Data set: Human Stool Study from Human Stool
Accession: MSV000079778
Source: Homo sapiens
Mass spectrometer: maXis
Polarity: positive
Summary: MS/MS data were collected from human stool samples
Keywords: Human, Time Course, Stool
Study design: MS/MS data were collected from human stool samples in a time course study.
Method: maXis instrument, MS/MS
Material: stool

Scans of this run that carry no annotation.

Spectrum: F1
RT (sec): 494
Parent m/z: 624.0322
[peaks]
624.031, 3; 622.029, 100; 558.016, 5; 540.005, 14; 477.987, 7; 475.993, 3;
455.987, 4; 413.976, 3; 393.970, 3; 351.955, 2; 331.952, 3

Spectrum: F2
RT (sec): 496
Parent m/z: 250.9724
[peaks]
241.915, 8; 216.785, 7; 215.876, 8; 213.918, 8; 212.878, 7; 203.933, 10;
193.879, 7; 190.918, 7; 188.966, 9; 178.926, 7; 173.936, 8; 158.838, 8;
154.999, 7; 151.987, 8; 146.986, 8; 141.011, 7; 134.969, 8; 133.970, 60;
130.065, 8; 128.934, 8; 124.085, 8; 117.996, 13; 116.962, 12; 116.006, 8;
115.960, 100; 113.963, 34; 100.990, 7; 97.993, 16

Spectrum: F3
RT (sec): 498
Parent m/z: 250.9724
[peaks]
224.937, 8; 216.920, 7; 214.931, 7; 193.064, 7; 186.897, 6; 185.928, 9;
184.948, 8; 179.877, 6; 169.964, 6; 168.921, 9; 167.921, 8; 160.884, 7;
157.895, 7; 152.950, 20; 151.974, 6; 135.984, 7; 133.969, 29; 131.976, 7;
127.979, 6; 126.904, 8; 123.119, 6; 117.957, 8; 116.964, 21; 115.960, 100;
115.908, 6; 113.967, 10; 105.045, 8; 99.987, 8

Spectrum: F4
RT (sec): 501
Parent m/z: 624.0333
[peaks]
624.030, 3; 622.029, 100; 558.015, 6; 540.005, 12; 477.989, 5; 475.993, 3;
455.986, 3; 413.976, 2; 393.970, 3; 331.954, 2

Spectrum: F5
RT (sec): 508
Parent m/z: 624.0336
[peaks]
624.032, 3; 622.029, 100; 558.014, 5; 540.006, 13; 477.989, 6; 475.994, 3;
455.987, 2; 415.973, 2; 393.969, 3; 351.960, 2

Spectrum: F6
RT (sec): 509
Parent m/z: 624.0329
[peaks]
624.032, 4; 622.029, 100; 558.017, 5; 541.006, 2; 540.006, 13; 477.988, 6;
475.993, 3; 455.987, 3; 413.977, 2; 393.971, 3; 331.954, 2

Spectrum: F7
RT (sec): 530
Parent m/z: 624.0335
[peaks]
624.034, 4; 622.029, 100; 558.014, 4; 540.005, 12; 477.990, 6; 475.993, 3;
455.987, 3; 415.973, 3; 413.978, 3; 393.971, 4

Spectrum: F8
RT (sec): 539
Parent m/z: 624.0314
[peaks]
624.034, 3; 622.029, 100; 558.014, 5; 540.006, 13; 477.987, 7; 475.992, 5;
455.987, 3; 415.972, 2; 413.975, 3; 393.970, 3; 331.955, 2

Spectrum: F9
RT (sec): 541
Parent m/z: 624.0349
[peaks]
624.032, 2; 622.029, 100; 558.016, 5; 540.006, 14; 477.988, 6; 475.994, 4;
455.987, 2; 413.976, 2; 393.969, 4; 331.954, 2

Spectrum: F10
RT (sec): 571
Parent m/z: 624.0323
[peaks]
624.034, 2; 622.029, 100; 558.014, 6; 540.005, 15; 477.990, 7; 475.992, 3;
455.986, 3; 415.972, 2; 413.975, 3; 393.969, 4; 289.943, 2

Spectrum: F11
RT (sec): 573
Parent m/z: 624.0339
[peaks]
624.032, 2; 622.028, 100; 558.013, 6; 540.005, 13; 477.988, 7; 475.993, 3;
455.986, 3; 415.973, 3; 413.977, 3; 393.971, 3; 331.952, 2

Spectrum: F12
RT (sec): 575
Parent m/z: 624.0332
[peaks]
624.031, 2; 622.030, 100; 558.015, 5; 540.006, 14; 477.989, 5; 475.993, 4;
455.986, 3; 413.976, 3; 393.969, 3; 351.960, 3; 331.953, 2

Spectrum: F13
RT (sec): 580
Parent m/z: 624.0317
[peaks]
624.034, 3; 622.029, 100; 558.016, 5; 541.006, 3; 540.006, 12; 477.989, 4;
475.992, 3; 455.987, 3; 415.973, 2; 413.978, 2; 393.969, 5; 331.953, 2;
125.991, 2

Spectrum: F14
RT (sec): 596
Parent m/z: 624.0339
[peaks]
624.031, 2; 622.028, 100; 558.017, 4; 541.009, 3; 540.005, 15; 477.988, 6;
475.992, 3; 455.988, 3; 413.974, 2; 393.970, 5; 331.953, 3

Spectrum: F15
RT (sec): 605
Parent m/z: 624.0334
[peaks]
624.033, 3; 622.030, 100; 558.016, 6; 540.006, 15; 477.988, 6; 475.992, 4;
455.989, 3; 415.973, 3; 393.970, 4; 331.953, 3

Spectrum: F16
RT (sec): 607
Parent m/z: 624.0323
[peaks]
624.033, 3; 622.029, 100; 558.016, 6; 541.011, 3; 540.005, 14; 477.989, 8;
475.991, 4; 455.987, 4; 415.973, 3; 413.976, 2; 393.970, 3; 353.954, 2;
351.957, 2

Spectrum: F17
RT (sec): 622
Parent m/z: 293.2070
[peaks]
275.201, 10; 257.911, 8; 248.204, 9; 247.118, 8; 236.208, 8; 231.878, 11;
229.956, 9; 229.125, 8; 227.957, 8; 223.144, 8; 213.898, 8; 211.944, 9;
210.882, 9; 209.010, 8; 207.083, 11; 169.123, 8; 165.089, 10; 160.977, 9;
153.136, 9; 151.987, 8; 147.084, 11; 145.100, 8; 119.957, 11; 119.086, 8;
118.962, 9; 117.960, 33; 115.964, 100; 114.959, 9

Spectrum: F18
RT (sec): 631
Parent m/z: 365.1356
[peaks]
365.136, 100; 339.193, 11; 325.205, 10; 282.880, 10; 265.885, 11; 261.181, 11;
257.247, 12; 246.900, 12; 243.095, 11; 240.905, 11; 236.101, 10; 231.091, 11;
229.037, 11; 225.108, 12; 189.162, 11; 184.184, 11; 183.187, 20; 177.157, 10;
173.007, 14; 171.119, 10; 170.994, 18; 169.003, 11; 165.127, 10; 165.086, 10;
155.009, 11; 145.098, 11; 144.094, 13; 117.073, 11

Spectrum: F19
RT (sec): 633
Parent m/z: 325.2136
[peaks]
325.213, 100; 323.200, 13; 299.089, 9; 298.227, 9; 265.030, 8; 261.901, 9;
259.116, 10; 247.853, 8; 243.879, 10; 238.883, 9; 230.865, 17; 228.176, 9;
222.871, 10; 215.893, 15; 214.098, 9; 205.183, 10; 199.028, 9; 187.008, 8;
174.992, 9; 173.007, 8; 160.119, 8; 150.023, 8; 141.072, 8; 134.959, 9;
119.084, 8; 115.965, 8; 111.044, 9; 107.104, 9

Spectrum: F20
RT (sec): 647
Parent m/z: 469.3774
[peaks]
469.375, 100; 379.286, 17; 361.004, 17; 344.197, 22; 339.183, 28; 322.255, 18;
299.196, 17; 288.183, 28; 249.088, 17; 248.238, 17; 241.093, 18; 239.055, 20;
214.951, 17; 199.025, 43; 195.069, 24; 187.980, 18; 185.081, 20; 184.049, 18;
183.020, 17; 176.989, 24; 175.012, 25; 161.985, 21; 158.083, 17; 141.010, 18;
140.066, 18; 133.105, 17; 129.972, 22; 96.085, 19

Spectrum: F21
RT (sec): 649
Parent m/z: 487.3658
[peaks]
487.359, 100; 485.460, 13; 485.364, 13; 461.126, 12; 451.273, 15; 421.247, 12;
399.151, 14; 349.000, 13; 343.313, 14; 330.102, 13; 313.160, 14; 306.237, 12;
306.162, 13; 303.171, 12; 295.200, 17; 286.172, 13; 274.890, 13; 274.034, 12;
270.903, 12; 264.083, 13; 257.196, 12; 230.940, 12; 223.026, 12; 174.989, 22;
173.010, 12; 169.002, 12; 131.086, 13; 122.963, 21

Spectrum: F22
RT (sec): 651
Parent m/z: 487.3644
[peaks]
487.360, 100; 485.353, 7; 471.372, 7; 449.395, 9; 382.288, 7; 351.250, 15;
327.228, 11; 321.239, 10; 317.877, 9; 317.048, 7; 305.309, 8; 305.164, 12;
301.128, 8; 284.007, 8; 283.900, 7; 255.221, 7; 244.062, 7; 240.005, 9;
239.211, 7; 219.174, 7; 199.031, 8; 192.995, 7; 184.983, 8; 174.991, 8;
161.135, 7; 134.005, 8; 122.963, 7; 118.982, 7

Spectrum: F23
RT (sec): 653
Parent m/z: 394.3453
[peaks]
394.346, 100; 392.243, 6; 377.194, 9; 375.247, 6; 373.298, 6; 355.220, 9;
323.276, 6; 305.260, 6; 303.031, 9; 272.128, 9; 253.110, 7; 215.062, 7;
207.985, 6; 203.214, 6; 189.009, 9; 181.030, 7; 177.014, 7; 174.994, 10;
172.991, 8; 170.992, 6; 167.036, 6; 161.043, 6; 154.055, 7; 151.112, 6;
134.098, 38; 125.088, 9; 116.984, 6; 115.968, 6

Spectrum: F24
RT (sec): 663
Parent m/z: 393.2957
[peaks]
391.126, 6; 347.216, 8; 331.171, 7; 328.270, 7; 313.163, 7; 303.232, 7;
272.122, 7; 206.118, 9; 203.021, 11; 198.999, 9; 189.005, 8; 187.147, 6;
184.985, 14; 184.890, 7; 179.017, 7; 174.990, 12; 173.007, 18; 158.993, 10;
158.011, 7; 157.014, 14; 156.985, 8; 155.038, 7; 154.952, 7; 150.026, 11;
149.024, 100; 148.997, 7; 143.089, 6; 140.985, 7

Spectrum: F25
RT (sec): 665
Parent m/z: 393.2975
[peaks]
393.302, 11; 328.178, 10; 313.161, 11; 303.229, 9; 271.172, 9; 227.056, 9;
213.042, 10; 209.077, 12; 199.027, 14; 198.998, 11; 196.064, 11; 189.008, 19;
185.007, 10; 184.987, 10; 174.989, 20; 173.012, 32; 170.994, 17; 168.011, 8;
167.036, 20; 158.993, 18; 157.050, 8; 154.996, 8; 152.991, 13; 150.027, 12;
149.023, 100; 141.987, 7; 126.023, 8; 116.973, 8

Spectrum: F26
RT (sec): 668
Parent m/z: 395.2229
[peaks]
333.172, 33; 331.178, 27; 315.165, 26; 313.167, 46; 213.041, 25; 209.083, 23;
203.022, 23; 199.027, 34; 199.000, 33; 195.067, 25; 191.002, 51; 189.005, 84;
187.024, 37; 185.011, 38; 184.986, 49; 181.053, 31; 177.002, 29; 174.991, 100;
173.011, 97; 172.989, 26; 170.996, 56; 169.031, 24; 167.038, 32; 158.995, 51;
142.999, 27; 140.002, 35; 116.972, 41; 115.967, 25

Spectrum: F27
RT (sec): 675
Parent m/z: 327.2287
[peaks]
327.228, 100; 325.212, 11; 285.309, 12; 279.905, 14; 263.893, 14; 261.899, 26;
243.880, 26; 239.879, 13; 238.878, 16; 236.891, 17; 233.897, 14; 229.014, 12;
228.895, 17; 220.871, 22; 217.885, 13; 215.888, 21; 210.885, 14; 203.891, 12;
185.876, 20; 157.011, 17; 139.005, 12; 137.024, 21; 135.142, 11; 116.973, 19;
115.966, 22; 107.088, 13; 98.960, 14; 87.033, 11

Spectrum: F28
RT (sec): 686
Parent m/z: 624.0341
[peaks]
624.036, 4; 622.029, 100; 558.014, 6; 540.004, 12; 477.988, 7; 475.994, 2;
455.986, 4; 415.970, 3; 393.970, 3; 351.960, 2; 291.936, 3

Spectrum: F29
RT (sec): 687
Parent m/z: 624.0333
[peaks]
624.036, 5; 622.029, 100; 558.016, 4; 541.010, 3; 540.007, 15; 478.983, 2;
477.991, 5; 475.993, 5; 455.987, 5; 415.970, 4; 413.978, 3; 393.967, 4;
351.956, 3; 331.953, 4; 290.927, 2

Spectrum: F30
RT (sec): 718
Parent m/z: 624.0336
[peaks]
624.035, 2; 622.029, 100; 558.014, 5; 540.005, 15; 477.989, 6; 475.991, 3;
455.985, 4; 393.970, 3

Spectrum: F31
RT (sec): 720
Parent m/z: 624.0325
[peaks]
624.035, 3; 622.029, 100; 558.018, 5; 541.008, 2; 540.005, 15; 477.989, 6;
475.994, 3; 455.987, 3; 413.977, 2; 393.969, 4

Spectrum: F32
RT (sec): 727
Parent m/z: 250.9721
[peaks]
235.179, 6; 231.926, 7; 227.093, 6; 214.934, 6; 192.865, 6; 183.917, 6;
170.954, 6; 158.883, 6; 155.981, 6; 154.072, 6; 142.080, 6; 139.037, 7;
134.000, 8; 133.967, 53; 132.001, 7; 126.984, 6; 117.962, 6; 116.964, 11;
115.961, 100; 115.863, 6; 114.964, 8; 113.963, 10; 105.075, 7; 99.987, 13;
98.988, 9; 97.996, 6; 97.965, 6; 92.977, 7

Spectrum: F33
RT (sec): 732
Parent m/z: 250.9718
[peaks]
206.920, 5; 192.931, 5; 192.909, 5; 192.142, 5; 188.919, 5; 188.056, 5;
180.996, 5; 167.913, 5; 165.866, 5; 165.010, 5; 157.020, 5; 153.981, 5;
152.945, 7; 134.974, 5; 134.028, 7; 133.972, 32; 133.097, 5; 117.996, 8;
117.959, 12; 116.006, 6; 115.985, 5; 115.960, 100; 114.963, 6; 113.963, 7;
109.101, 5; 99.987, 5; 98.988, 5; 97.992, 5

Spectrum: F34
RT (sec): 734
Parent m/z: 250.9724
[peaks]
223.866, 5; 219.952, 7; 214.941, 7; 211.058, 5; 203.954, 5; 201.862, 7;
200.861, 8; 179.871, 5; 166.933, 5; 158.931, 5; 156.891, 7; 152.940, 5;
142.958, 7; 140.999, 5; 133.970, 40; 131.973, 10; 119.955, 5; 119.086, 5;
118.940, 7; 117.998, 5; 116.961, 15; 115.960, 100; 114.965, 11; 114.904, 5;
113.964, 15; 111.871, 6; 99.989, 7; 97.990, 11

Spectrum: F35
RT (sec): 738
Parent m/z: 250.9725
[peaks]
242.933, 7; 227.955, 7; 214.104, 6; 208.944, 6; 203.940, 8; 196.911, 7;
186.956, 7; 185.929, 6; 185.043, 6; 179.954, 6; 173.871, 6; 171.926, 6;
168.932, 7; 158.993, 6; 140.914, 6; 134.973, 10; 134.014, 6; 133.971, 39;
132.976, 7; 117.963, 10; 116.963, 9; 115.960, 100; 114.964, 8; 113.965, 17;
109.105, 6; 101.016, 7; 96.087, 6; 45.057, 6

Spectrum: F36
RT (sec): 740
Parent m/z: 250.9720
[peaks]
229.987, 10; 229.956, 9; 228.966, 9; 227.893, 8; 222.954, 8; 213.863, 8;
211.980, 8; 206.983, 15; 206.072, 9; 203.943, 8; 192.934, 9; 190.927, 9;
180.872, 9; 177.917, 10; 171.895, 10; 171.033, 9; 157.007, 10; 154.018, 8;
153.097, 9; 152.946, 13; 143.965, 8; 133.970, 51; 117.961, 8; 116.961, 10;
115.960, 100; 114.963, 20; 113.982, 9; 113.962, 10

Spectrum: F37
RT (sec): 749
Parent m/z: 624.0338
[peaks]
624.031, 3; 622.029, 100; 558.015, 5; 540.005, 13; 477.989, 5; 475.993, 3;
455.987, 2; 413.977, 2; 393.969, 4

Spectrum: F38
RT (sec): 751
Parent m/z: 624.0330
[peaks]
624.033, 4; 622.029, 100; 558.016, 6; 540.005, 11; 477.990, 6; 475.994, 4;
455.986, 3; 413.977, 2; 393.969, 4

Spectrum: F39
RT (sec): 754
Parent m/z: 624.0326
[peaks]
624.035, 2; 622.029, 100; 558.015, 5; 540.006, 15; 477.989, 5; 475.992, 4;
455.987, 4; 415.971, 4; 413.976, 2; 393.971, 3; 331.953, 2

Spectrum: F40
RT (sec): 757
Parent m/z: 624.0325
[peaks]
624.035, 3; 622.029, 100; 558.015, 5; 540.005, 13; 477.988, 5; 475.992, 4;
455.985, 3; 415.972, 3; 413.974, 3; 393.969, 4

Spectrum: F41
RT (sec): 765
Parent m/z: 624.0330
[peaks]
624.032, 3; 622.029, 100; 558.016, 5; 540.005, 13; 477.989, 6; 475.992, 4;
455.987, 4; 413.977, 2; 393.970, 3; 351.961, 2

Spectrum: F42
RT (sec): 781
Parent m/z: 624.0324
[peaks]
624.032, 2; 622.029, 100; 558.017, 4; 540.006, 13; 477.989, 4; 475.993, 2;
455.990, 3; 413.977, 2; 393.970, 3

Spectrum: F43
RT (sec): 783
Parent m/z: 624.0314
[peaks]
624.034, 4; 622.030, 100; 558.014, 6; 541.007, 3; 540.006, 14; 477.989, 6;
475.992, 3; 455.984, 2; 415.972, 2; 413.977, 3; 393.970, 4; 331.953, 2

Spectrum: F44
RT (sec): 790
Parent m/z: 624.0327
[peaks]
624.034, 2; 622.029, 100; 558.017, 5; 540.005, 14; 477.989, 5; 475.993, 3;
455.987, 3; 415.972, 3; 413.976, 3; 393.968, 4; 331.951, 2

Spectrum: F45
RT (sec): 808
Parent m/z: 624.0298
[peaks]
624.030, 3; 622.029, 100; 558.016, 4; 541.008, 2; 540.006, 13; 477.990, 6;
475.994, 3; 455.986, 3; 415.971, 3; 413.977, 2; 393.970, 3; 331.955, 2

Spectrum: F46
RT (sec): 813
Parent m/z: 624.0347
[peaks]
624.032, 3; 622.029, 100; 558.014, 5; 541.006, 2; 540.005, 13; 477.987, 5;
475.993, 5; 455.987, 3; 415.972, 2; 413.976, 3; 393.969, 4; 351.958, 2;
331.951, 3

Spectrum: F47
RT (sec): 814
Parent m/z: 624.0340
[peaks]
624.033, 3; 622.029, 100; 558.015, 5; 540.006, 15; 477.988, 7; 475.991, 4;
455.986, 2; 415.971, 2; 413.977, 2; 393.970, 3

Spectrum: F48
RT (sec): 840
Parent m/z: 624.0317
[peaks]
624.033, 3; 622.029, 100; 558.017, 6; 541.007, 3; 540.006, 12; 477.988, 6;
475.992, 4; 455.987, 3; 415.971, 3; 413.977, 4; 393.969, 3; 331.953, 3

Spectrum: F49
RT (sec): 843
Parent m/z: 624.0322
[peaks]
624.032, 3; 622.029, 100; 558.014, 4; 541.010, 2; 540.006, 15; 477.989, 5;
475.992, 5; 455.987, 3; 415.971, 3; 413.976, 2; 393.968, 4; 351.960, 3;
331.952, 3

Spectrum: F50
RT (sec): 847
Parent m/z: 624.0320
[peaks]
624.033, 2; 622.029, 100; 558.018, 4; 541.005, 2; 540.005, 14; 477.989, 4;
475.995, 4; 455.988, 3; 415.972, 2; 413.974, 3; 393.971, 4

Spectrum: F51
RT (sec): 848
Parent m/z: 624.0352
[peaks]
624.033, 3; 622.029, 100; 558.016, 3; 541.005, 2; 540.004, 13; 477.989, 6;
475.992, 3; 455.986, 3; 413.976, 3; 393.971, 4; 351.959, 3; 331.951, 3
